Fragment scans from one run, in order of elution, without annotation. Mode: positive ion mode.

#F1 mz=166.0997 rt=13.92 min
{"MZ": [124.0828,123.0937,125.0842,83.0604,82.9448,148.0839,107.9654,126.1000,150.0912,93.0725,164.1051,125.9685],
 "rel": [999,867,848,584,547,490,433,433,433,396,358,283]}

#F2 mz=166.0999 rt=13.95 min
{"MZ": [166.1022,148.0863,125.0835,124.0845,83.0619,80.9466,108.0574,136.0992,125.8981,84.0437],
 "rel": [999,282,261,257,191,145,137,108,91,83]}

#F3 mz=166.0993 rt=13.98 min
{"MZ": [166.0966,124.0858,125.0692,137.0765,110.0586,83.0580,120.9740,123.9429,148.0849,126.0740,121.0796,120.0429,127.1267,82.9451],
 "rel": [999,282,144,106,97,88,88,81,78,66,56,53,53,38]}

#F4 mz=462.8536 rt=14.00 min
{"MZ": [158.9641,226.9520,90.9770,184.8856,296.8664,213.0437,191.0650,200.9617,230.9896,460.4058,160.0348,91.9789,378.9464,449.0671],
 "rel": [999,680,274,135,135,106,102,102,102,95,84,80,80,80]}

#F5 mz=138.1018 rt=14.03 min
{"MZ": [138.1007,121.0739,95.0611,97.0735,80.9467,122.0795,118.9597],
 "rel": [999,69,64,53,46,45,33]}

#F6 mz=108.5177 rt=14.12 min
{"MZ": [98.9487,89.9363],
 "rel": [999,449]}

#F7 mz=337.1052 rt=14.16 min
{"MZ": [337.1034,135.0021,132.9832,269.8641,125.0904,271.1126,335.1863,185.8689,190.8947,200.0695],
 "rel": [999,120,71,64,60,46,44,41,39,32]}

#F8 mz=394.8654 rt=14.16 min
{"MZ": [226.9555,158.9640,90.9764,393.2890,226.9233,393.2073,193.0609,188.8954,379.2859,151.1278,242.9247,244.0635,280.9769,267.0587],
 "rel": [999,633,310,163,150,135,94,88,85,78,78,75,75,66]}

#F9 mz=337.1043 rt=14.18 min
{"MZ": [337.1072,226.9531,200.0459,268.9413,296.8549,169.1927,121.0758,185.9777,80.9493,184.8918,251.1105,207.0421,171.0301,293.1680],
 "rel": [999,176,120,109,109,98,88,84,77,77,77,74,67,67]}

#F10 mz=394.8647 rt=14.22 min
{"MZ": [226.9497,158.9650,90.9752,393.2136,225.1227,243.9432,393.1634,129.9897,310.0966,80.9489,186.8947,133.9814,393.2776,213.7702],
 "rel": [999,668,510,280,162,122,101,91,91,88,88,84,84,81]}

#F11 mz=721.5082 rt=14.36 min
{"MZ": [685.4371,721.5058,686.4339,226.9514,383.1380,685.3309,495.2615,551.3430,252.8734,607.3982,575.5032,506.6852,663.3945,81.0340],
 "rel": [999,620,107,67,51,43,40,40,33,31,31,26,24,24]}

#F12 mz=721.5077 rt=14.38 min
{"MZ": [685.4349,721.4997,663.4432,320.8600,158.9652,686.4265,703.4579,218.9204,686.4683,671.4160,719.4686,495.2850,115.9701,665.4528],
 "rel": [999,438,56,52,50,43,41,40,40,39,38,37,36,36]}

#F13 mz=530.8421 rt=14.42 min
{"MZ": [226.9533,158.9643,90.9752,227.9555,284.8133,362.9243,296.1487,225.8835,357.0027,296.8555,359.9269,274.8111,253.8691,138.9068],
 "rel": [999,400,207,107,98,89,86,77,75,73,73,64,59,57]}

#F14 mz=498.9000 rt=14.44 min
{"MZ": [226.9520,158.9649,362.9235,90.9760,320.8662,216.9215,184.8871,430.9161,326.8836,163.0028,243.9457,277.1017,363.0074,261.9717],
 "rel": [999,483,291,286,139,102,99,93,85,77,77,77,75,69]}

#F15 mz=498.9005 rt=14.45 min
{"MZ": [226.9522,158.9619,362.9233,184.8893,90.9770,151.0199,148.9794,273.1163,430.8589,227.9586,496.5377,298.8706,257.8445,497.2932],
 "rel": [999,406,293,272,105,82,69,69,69,67,65,63,61,59]}

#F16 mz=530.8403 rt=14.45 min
{"MZ": [226.9504,90.9781,158.9637,206.8979,492.9374,417.9655,490.0009,314.9216,294.9358,507.3134,326.8831,363.7527,424.8065,196.8595],
 "rel": [999,350,211,87,80,73,69,66,64,64,60,57,57,55]}

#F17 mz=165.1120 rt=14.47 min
{"MZ": [165.1100,125.0803,83.0606,119.9821,81.0412,124.0855,137.0603,84.0790,84.0650,107.9651,119.9524,96.9197,125.1048],
 "rel": [999,272,205,102,83,74,64,61,54,54,54,48,48]}

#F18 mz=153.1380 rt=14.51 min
{"MZ": [153.1366,110.0737,124.0852,111.0879,125.1061,135.0806,136.0857],
 "rel": [999,176,167,151,76,50,41]}

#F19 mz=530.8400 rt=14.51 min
{"MZ": [226.9506,90.9783,362.9258,158.9641,80.9483,200.9512,203.0428,227.9479,293.9217,376.8943,363.9240,377.9374,370.0009,525.9592],
 "rel": [999,466,130,119,110,72,67,65,60,60,58,58,56,56]}

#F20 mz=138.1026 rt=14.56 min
{"MZ": [138.1001,121.0763,79.0541,121.0565,123.0668,120.0800,135.0524],
 "rel": [999,60,58,45,39,37,35]}

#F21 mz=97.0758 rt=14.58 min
{"MZ": [97.0760,96.0520],
 "rel": [999,101]}

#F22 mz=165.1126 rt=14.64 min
{"MZ": [165.1098,124.0831,148.0906,123.0873,106.9068,117.9633,150.0728,119.9739,149.0811,125.0769,125.0531,148.0666],
 "rel": [999,195,167,132,80,71,71,60,60,58,55,49]}

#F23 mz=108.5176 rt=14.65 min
{"MZ": [98.0132,107.0175,97.0082,99.0056,106.0135],
 "rel": [999,625,392,355,243]}

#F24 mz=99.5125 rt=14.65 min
{"MZ": [97.0099,88.0060,98.0074,92.9446,88.9995,97.1082,96.9719,74.9439,90.9349,96.0081],
 "rel": [999,246,211,91,39,36,30,23,23,23]}

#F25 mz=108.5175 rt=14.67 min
{"MZ": [98.0128,87.0044,96.0099,97.0113,88.0024,106.0141,89.0100,81.9979,87.0972,100.9472,78.9994,78.0013,97.9530,86.0081],
 "rel": [999,316,256,122,104,82,69,50,46,45,43,38,36,35]}

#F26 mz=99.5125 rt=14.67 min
{"MZ": [97.0099,88.0045,98.0064,96.0099,78.9995,83.9983,87.0035,89.0047],
 "rel": [999,519,165,82,71,34,30,26]}

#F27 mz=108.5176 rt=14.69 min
{"MZ": [98.0140,96.0085,87.0050,106.0138,88.0062,99.0119,99.9430,98.9469,79.0190,105.0300,95.0211,94.0115,78.0018,89.9094],
 "rel": [999,762,732,202,136,121,116,82,77,75,67,65,60,56]}

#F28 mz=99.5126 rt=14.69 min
{"MZ": [97.0099,88.0051,98.0080,88.0222,87.0042,96.0100,79.0181,74.9369,89.0013,78.9990,90.9469],
 "rel": [999,330,184,144,93,93,71,51,41,37,26]}

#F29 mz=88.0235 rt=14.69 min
{"MZ": [86.5061,84.9464],
 "rel": [999,396]}

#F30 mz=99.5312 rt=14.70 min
{"MZ": [97.0099,88.0034,97.0286,96.0109,88.0259,98.0087,87.0050,92.9456,79.0186,79.0010,74.9387],
 "rel": [999,415,324,194,182,159,132,47,31,29,24]}

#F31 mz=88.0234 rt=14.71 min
{"MZ": [86.0071],
 "rel": [999]}

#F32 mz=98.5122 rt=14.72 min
{"MZ": [96.0093,87.0042,97.0105,88.0057,90.9472,77.9995,86.0068,92.9478,95.0139,89.0022,83.9965],
 "rel": [999,669,401,168,89,82,66,54,42,35,29]}

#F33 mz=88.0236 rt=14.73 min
{"MZ": [86.0050,88.0259],
 "rel": [999,763]}

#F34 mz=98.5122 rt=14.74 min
{"MZ": [96.0094,87.0045,97.0109,86.0073,90.9454,77.9993,88.0131,96.0510,95.0123],
 "rel": [999,939,161,79,58,45,34,26,25]}

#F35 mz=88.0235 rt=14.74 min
{"MZ": [86.0068,76.9572,77.9992],
 "rel": [999,768,743]}

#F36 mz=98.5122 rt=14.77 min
{"MZ": [96.0098,87.0043,90.9466,97.0108,86.0082,88.0238],
 "rel": [999,809,87,76,30,24]}

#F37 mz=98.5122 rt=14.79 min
{"MZ": [87.0048,96.0097,97.0097,77.9998,95.0117,90.9481],
 "rel": [999,959,87,58,53,52]}

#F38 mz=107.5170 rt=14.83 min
{"MZ": [86.0065,95.0114,96.0099,87.0025,83.9953,97.0172,98.0126,76.9968,105.9359,104.0179],
 "rel": [999,805,759,539,146,146,136,131,99,94]}

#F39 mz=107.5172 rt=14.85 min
{"MZ": [95.0120,86.0057,87.0050,97.0110,96.0123,92.0161,93.0211,98.9509,98.0119,84.9594],
 "rel": [999,886,586,360,218,120,120,113,101,83]}

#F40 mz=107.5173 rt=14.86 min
{"MZ": [86.0062,95.0115,87.0044,96.0092,104.0169,98.0158,104.0389,98.0040,94.0123,93.0212,97.0067,99.0058],
 "rel": [999,569,530,368,144,121,98,90,75,64,64,62]}

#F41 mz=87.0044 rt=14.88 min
{"MZ": [87.0061,85.0085,77.9894],
 "rel": [999,754,223]}

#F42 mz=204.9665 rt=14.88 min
{"MZ": [192.0386,172.0289,169.0211,181.9467,178.0550,105.0317,163.9429,155.0588,158.0070,187.0599,175.0353,186.9582,148.9982,151.0052],
 "rel": [999,577,506,493,403,295,288,275,275,275,263,263,243,243]}

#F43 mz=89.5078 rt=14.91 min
{"MZ": [87.0046,77.9989,86.0069],
 "rel": [999,62,50]}

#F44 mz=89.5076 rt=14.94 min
{"MZ": [87.0044,77.9976,86.0074],
 "rel": [999,39,35]}

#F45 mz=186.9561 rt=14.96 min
{"MZ": [181.9486,163.9405,118.9407,153.9556,84.9614,97.9700,136.9535,116.9727,146.9608,159.9742,135.9447,114.9702,117.9817,154.9618],
 "rel": [999,412,389,243,240,224,224,217,214,191,172,169,169,162]}

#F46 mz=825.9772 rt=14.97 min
{"MZ": [581.0292,257.9524,337.9001,685.0509,751.0529,657.7118,714.2637,729.2419,131.9708,357.9073,583.8915,264.8895,465.9346,723.3710],
 "rel": [999,874,874,824,824,749,749,749,724,699,699,674,650,624]}

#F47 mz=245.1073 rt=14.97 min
{"MZ": [243.1055,189.0561,103.0526,190.0594,131.0493,128.0607,212.0838,189.0292,214.9001,187.0255,157.0890,91.0540,233.9124,175.0382],
 "rel": [999,975,316,299,263,178,178,166,154,137,134,129,129,125]}

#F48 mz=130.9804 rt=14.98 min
{"MZ": [113.9660,90.9463,97.0071,128.9520,99.0062,114.9671,120.0240,100.9411,108.9594,116.9683,118.9665,125.0005,88.9407,127.9598],
 "rel": [999,814,412,351,250,231,231,222,180,166,148,139,134,134]}

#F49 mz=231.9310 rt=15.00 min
{"MZ": [230.0886,226.9551,175.0376,191.9383,186.9319,227.9656,204.9449,95.0876,90.9486,149.9135,212.0930,178.9332,190.0299,116.0990],
 "rel": [999,623,228,135,129,129,122,119,112,112,109,105,105,99]}

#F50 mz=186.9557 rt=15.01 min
{"MZ": [181.9494,163.9399,118.9417,153.9538,114.9727,136.9535,128.9495,145.9296,117.9787,135.9442,116.9723,159.9700,161.9706,90.9467],
 "rel": [999,880,508,357,330,330,318,276,262,213,188,188,187,178]}

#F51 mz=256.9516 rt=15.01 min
{"MZ": [213.9212,231.9282,229.0460,168.9241,234.9492,186.9399,195.9120,200.0441,214.9192,231.0682,181.0552,174.0277,203.9516,236.9627],
 "rel": [999,446,433,409,277,239,210,202,194,190,173,169,161,157]}

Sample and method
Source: Citrus sinensis
Acquired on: maXis 4G
Preparation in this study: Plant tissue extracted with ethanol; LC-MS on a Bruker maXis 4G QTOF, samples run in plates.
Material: Roots
Genotype: rootstock: Sour Orange
Hlb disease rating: 3
Health: Sick
Strain: Parson Brown
Data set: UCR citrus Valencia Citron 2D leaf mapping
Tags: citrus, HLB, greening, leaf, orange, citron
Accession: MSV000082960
